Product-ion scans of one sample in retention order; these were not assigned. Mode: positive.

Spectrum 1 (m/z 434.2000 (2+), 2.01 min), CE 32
<peak_mz>434.2018 110.0714 129.1024 84.0809 425.1968 425.6902 240.1356 84.0444 239.1133 360.6760 257.1239 355.1635 374.6732 383.6786</peak_mz>
<int>100 67 65 26 21 18 14 13 13 13 12 9 9 8</int>

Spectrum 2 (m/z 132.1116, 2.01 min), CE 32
<peak_mz>86.0965</peak_mz>
<int>100</int>

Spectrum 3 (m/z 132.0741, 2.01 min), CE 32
<peak_mz>86.0965</peak_mz>
<int>100</int>

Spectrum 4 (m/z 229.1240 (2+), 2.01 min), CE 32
<peak_mz>74.0601 110.0719 251.1500 243.1089 84.0445 142.0867 56.0498 166.0612 356.1933 225.0983 234.1226 230.9994 249.1349 338.1805</peak_mz>
<int>100 91 64 60 58 50 42 41 36 31 23 22 21 19</int>

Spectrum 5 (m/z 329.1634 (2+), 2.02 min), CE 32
<peak_mz>147.0773 258.1444 84.0445 72.0810 129.1023 130.0505 147.1135 355.1620 130.0863 84.0807 101.0708 155.0817 337.1495 275.1706</peak_mz>
<int>100 85 85 76 70 57 53 46 43 39 33 30 24 21</int>

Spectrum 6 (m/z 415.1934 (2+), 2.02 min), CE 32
<peak_mz>415.1922 286.1518 110.0714 84.0443 209.0932 268.1403 148.0604 74.0600 102.0549 115.0865 187.1436 251.1112 112.0869 129.1025</peak_mz>
<int>100 32 18 13 6 5 5 4 4 3 3 3 3 3</int>

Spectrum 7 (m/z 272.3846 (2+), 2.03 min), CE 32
<peak_mz>203.9376 185.9280 110.0712 84.0806 84.0448 70.0655 229.9557 273.9434 168.9252 223.9449 152.0710 130.0874 211.9454 291.4826</peak_mz>
<int>100 94 78 68 54 34 33 31 30 29 28 27 27 26</int>

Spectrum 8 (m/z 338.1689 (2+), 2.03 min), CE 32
<peak_mz>258.1451 84.0445 129.1024 72.0810 355.1611 147.1129 130.0868 84.0809 102.0552 257.1592 275.1707 181.0607 101.0710 240.1346</peak_mz>
<int>100 91 83 80 64 64 43 37 27 27 24 23 22 19</int>

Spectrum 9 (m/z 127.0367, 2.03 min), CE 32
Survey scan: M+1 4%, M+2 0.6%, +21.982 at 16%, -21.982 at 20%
<peak_mz>127.0364 109.0289 82.0654 84.0810 113.0189 81.0334 95.9301</peak_mz>
<int>100 22 22 20 11 10 8</int>

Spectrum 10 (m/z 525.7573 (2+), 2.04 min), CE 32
<peak_mz>525.7578 110.0714 431.2732 101.0710 84.0444 568.3318 129.1022 517.2465 355.1248 481.2331 227.0664 84.0808 404.2184 129.0666</peak_mz>
<int>100 20 12 12 12 9 8 7 6 6 5 5 4 4</int>

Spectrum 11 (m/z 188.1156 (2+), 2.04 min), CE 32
<peak_mz>179.0228 161.0121 143.0018 86.9755 130.0866 56.9651 147.1127 197.0336 84.0809 74.9755 141.1021 84.9598 88.0394 166.0869</peak_mz>
<int>100 61 25 23 23 22 20 17 14 13 12 10 9 7</int>

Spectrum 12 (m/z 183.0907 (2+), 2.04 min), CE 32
<peak_mz>137.0791 166.0582 72.0808 244.1551 124.0477 84.0445 148.0476 86.9902 120.0524 85.0280 138.0915 58.9955 136.0755 160.0891</peak_mz>
<int>100 67 29 28 27 21 19 19 19 18 17 14 13 13</int>

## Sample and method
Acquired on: Thermo Q Exactive HF-X Orbitrap
This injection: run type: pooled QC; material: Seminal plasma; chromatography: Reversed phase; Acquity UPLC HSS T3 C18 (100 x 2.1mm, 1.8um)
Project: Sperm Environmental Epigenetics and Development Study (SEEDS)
